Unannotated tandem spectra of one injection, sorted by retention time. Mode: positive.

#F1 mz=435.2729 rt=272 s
Large (>25%)	435.2735 / 433.2581
Small (<25%)	433.3219 / 433.2200 / 433.1796 / 415.2966 / 415.2168 / 401.2289 / 381.2240 / 305.1326 / 293.2062 / 266.0923 / 251.1246 / 239.0777 / 231.0645 / 225.1849 / 195.0873 / 175.0768

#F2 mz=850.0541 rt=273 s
Large (>25%)	850.0467 / 808.9758 / 808.0051
Small (<25%)	807.9004 / 807.7316 / 675.9918 / 557.3480 / 552.6014 / 521.2466 / 520.3062 / 511.2265 / 437.2155 / 425.2051 / 411.1299 / 353.1076 / 319.9259 / 191.0999 / 163.0828

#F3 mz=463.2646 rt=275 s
Large (>25%)	461.2870 / 461.2122 / 445.2256 / 432.2696 / 419.2314 / 388.2244 / 342.1140 / 275.1696 / 237.0772 / 237.0531 / 193.0845 / 183.1002 / 181.1358 / 171.0700 / 168.0605 / 159.1183 / 149.0636 / 125.0953

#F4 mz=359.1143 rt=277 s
Large (>25%)	163.0768 / 149.0585
Small (<25%)	357.1830 / 341.1610 / 324.0979 / 323.2173 / 310.2332 / 301.1441 / 276.2036 / 227.1367 / 195.1214 / 193.0507 / 193.0127 / 164.0749 / 149.0332 / 139.0843 / 105.0279 / 95.0879

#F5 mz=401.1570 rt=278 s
Large (>25%)	401.1545
Small (<25%)	399.3028 / 399.2452 / 385.2248 / 363.2872 / 295.2397 / 263.2491 / 261.1098 / 257.1359 / 211.1172 / 201.1097 / 197.1131 / 189.1070 / 183.0844 / 163.0783 / 157.9836 / 118.0894 / 109.0938

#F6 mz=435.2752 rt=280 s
Large (>25%)	433.2572 / 433.2031 / 417.2228 / 270.1342 / 246.1430 / 241.1523 / 129.0967
Small (<25%)	417.0854 / 415.1071 / 397.2713 / 283.1703 / 253.1604 / 249.1353 / 248.2245 / 247.0999 / 245.1397 / 217.1966 / 164.1106

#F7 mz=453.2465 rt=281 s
Large (>25%)	453.2434 / 233.0711
Small (<25%)	451.2509 / 413.2186 / 335.1890 / 321.6825 / 309.1811 / 280.1104 / 271.1758 / 266.1323 / 245.1394 / 234.0831 / 233.0359 / 228.0988 / 209.1102 / 197.1511 / 193.0570 / 140.1055

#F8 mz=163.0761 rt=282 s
Large (>25%)	163.0787
Small (<25%)	105.0342 / 105.0164

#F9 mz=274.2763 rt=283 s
Large (>25%)	255.1965 / 243.0415 / 229.0420 / 215.1611 / 192.1010 / 191.0569 / 147.1058 / 145.0843 / 129.0746 / 119.0834

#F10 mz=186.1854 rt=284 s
Large (>25%)	186.1815
Small (<25%)	164.0036 / 163.1115 / 152.1348 / 152.0621 / 151.0701 / 121.0659 / 117.1047 / 116.0733 / 98.1018

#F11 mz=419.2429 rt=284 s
Large (>25%)	419.2375 / 417.2238
Small (<25%)	417.1554 / 402.2531 / 401.2904 / 339.2477 / 304.1258 / 249.1121 / 247.1872 / 243.0643 / 234.0750 / 231.0914 / 228.1315 / 227.1413 / 221.1459 / 177.0870 / 126.0582 / 121.0816

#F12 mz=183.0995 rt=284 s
Large (>25%)	165.1229 / 165.0960 / 140.9523 / 120.9138 / 98.0662 / 97.9687
Small (<25%)	176.9890 / 168.0516 / 167.0712 / 109.0961

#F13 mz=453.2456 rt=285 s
Large (>25%)	453.2450
Small (<25%)	451.2642 / 436.4708 / 413.2573 / 403.2753 / 395.2596 / 381.2728 / 351.2302 / 344.2155 / 327.2292 / 261.1084 / 231.0082 / 227.1247 / 209.1128 / 189.1139 / 165.1240 / 163.1140 / 157.0938

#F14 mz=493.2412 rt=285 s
Large (>25%)	493.2360
Small (<25%)	491.2841 / 491.2328 / 490.2493 / 473.2784 / 447.1844 / 443.3362 / 427.2088 / 355.2093 / 350.1770 / 311.1216 / 307.1568 / 266.1794 / 217.0725 / 207.1397 / 139.1096 / 138.0556 / 85.0683

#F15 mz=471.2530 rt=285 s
Large (>25%)	454.2485 / 453.2405 / 453.2273 / 261.1093 / 245.1401 / 227.1286 / 189.1141
Small (<25%)	469.2314 / 455.2677 / 283.1484 / 283.1149 / 246.1403 / 229.1361 / 229.0788 / 182.1612 / 172.1358 / 163.1139 / 125.0967

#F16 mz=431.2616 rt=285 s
Large (>25%)	413.2542 / 245.1390 / 227.1212 / 189.1086
Small (<25%)	414.2634 / 297.1154 / 269.1254 / 259.1664 / 243.1611 / 228.1420 / 220.1134 / 208.1369 / 201.1159 / 190.1179 / 171.0795 / 163.0779 / 135.0840 / 125.0972

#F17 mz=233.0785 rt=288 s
Large (>25%)	233.0801
Small (<25%)	225.0446 / 224.0778 / 187.1495 / 154.9831

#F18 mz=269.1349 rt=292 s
Large (>25%)	269.1313 / 211.0734 / 193.1858
Small (<25%)	267.1556 / 267.0931 / 266.8510 / 254.0928 / 252.2750 / 251.1930 / 221.1942 / 201.0067 / 181.1647 / 178.1107 / 167.1052 / 165.1131 / 161.0827 / 123.0054 / 107.0926

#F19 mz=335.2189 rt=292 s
Large (>25%)	333.2090 / 333.1855 / 333.1697 / 317.1513 / 311.1874 / 299.1927 / 289.0959 / 286.0489 / 280.2380 / 272.0914 / 247.1967 / 195.0401 / 151.0670 / 150.0671 / 150.0256 / 149.0521 / 149.0110 / 95.0823

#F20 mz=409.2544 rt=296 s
Large (>25%)	409.2563
Small (<25%)	407.2202 / 393.2614 / 392.2067 / 391.2672 / 375.2009 / 372.1975 / 351.1577 / 348.1551 / 293.2249 / 279.2428 / 265.1161 / 248.1062 / 233.1657 / 193.1243 / 155.0900 / 137.0541 / 89.0603

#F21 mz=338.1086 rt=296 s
Large (>25%)	338.1097
Small (<25%)	336.2111 / 336.1688 / 321.2471 / 321.2064 / 320.2054 / 319.2235 / 303.1981 / 301.2213 / 296.2172 / 279.2442 / 247.1489 / 224.1537 / 191.1397 / 189.1146 / 180.1394 / 155.1092 / 93.0721

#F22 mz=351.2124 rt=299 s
Large (>25%)	351.2101 / 349.1940
Small (<25%)	349.2333 / 333.3101 / 331.1848 / 317.2239 / 315.2440 / 307.2317 / 292.2039 / 241.1907 / 233.1071 / 219.0953 / 209.1356 / 175.1078 / 167.0884 / 134.0935 / 133.0861 / 99.0776

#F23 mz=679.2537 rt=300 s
Large (>25%)	366.1419 / 365.1368 / 337.1003
Small (<25%)	677.4619 / 677.2871 / 385.1937 / 381.1173 / 367.1946 / 367.1353 / 365.2065 / 365.0322 / 364.9622 / 338.1108 / 337.0499 / 335.1898 / 279.2310 / 205.1246 / 177.1232

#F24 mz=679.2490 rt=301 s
Large (>25%)	365.1366 / 337.0965
Small (<25%)	677.4529 / 677.3884 / 677.3313 / 367.1790 / 367.1374 / 366.1417 / 365.2363 / 365.0864 / 365.0482 / 364.1785 / 363.1776 / 351.1703 / 339.1032 / 338.1150 / 335.2253 / 184.0695

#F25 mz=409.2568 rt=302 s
Large (>25%)	409.2575
Small (<25%)	375.3087 / 371.1880 / 369.1921 / 346.2162 / 311.1444 / 291.2151 / 280.2347 / 279.1019 / 247.1227 / 237.0715 / 226.0958 / 197.0694 / 183.1375 / 177.0629 / 159.1110 / 125.0983 / 107.0884

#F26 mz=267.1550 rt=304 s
Large (>25%)	251.2055 / 249.1508 / 231.2080 / 205.1929 / 167.1075 / 111.0809
Small (<25%)	249.1833

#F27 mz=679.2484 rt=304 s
Large (>25%)	365.1337 / 337.1090
Small (<25%)	677.3676 / 391.2850 / 383.1689 / 367.1902 / 366.2361 / 366.1385 / 365.0374 / 355.1814 / 351.2013 / 351.1429 / 350.1824 / 349.1903 / 345.2432 / 338.0981 / 337.2383 / 335.2053

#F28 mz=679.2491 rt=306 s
Large (>25%)	365.1377 / 337.1084
Small (<25%)	677.4235 / 677.3146 / 676.4546 / 366.1387 / 365.1805 / 363.1725 / 338.1088 / 337.2275 / 337.0402 / 336.2269 / 335.2142 / 335.1717

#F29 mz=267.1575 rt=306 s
Large (>25%)	267.1554
Small (<25%)	265.0853 / 249.1381 / 233.1809 / 229.1702 / 209.1638 / 207.1694 / 163.8079 / 163.0749 / 83.0925

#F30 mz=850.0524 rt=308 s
Large (>25%)	850.0411 / 808.9927 / 808.0040 / 807.9415
Small (<25%)	789.9994 / 675.9529 / 645.3151 / 551.2236 / 543.9592 / 543.9274 / 537.2808 / 505.2448 / 440.2119 / 396.6781 / 372.1413 / 353.2050 / 334.1725 / 175.9925

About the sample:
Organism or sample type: Homo sapiens
Mass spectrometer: maXis
Treatment: decomposition of donor body outdoors
Extract: 80% methanol
Clinical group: deceased
Method: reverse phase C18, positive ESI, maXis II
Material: skin swab
Dataset: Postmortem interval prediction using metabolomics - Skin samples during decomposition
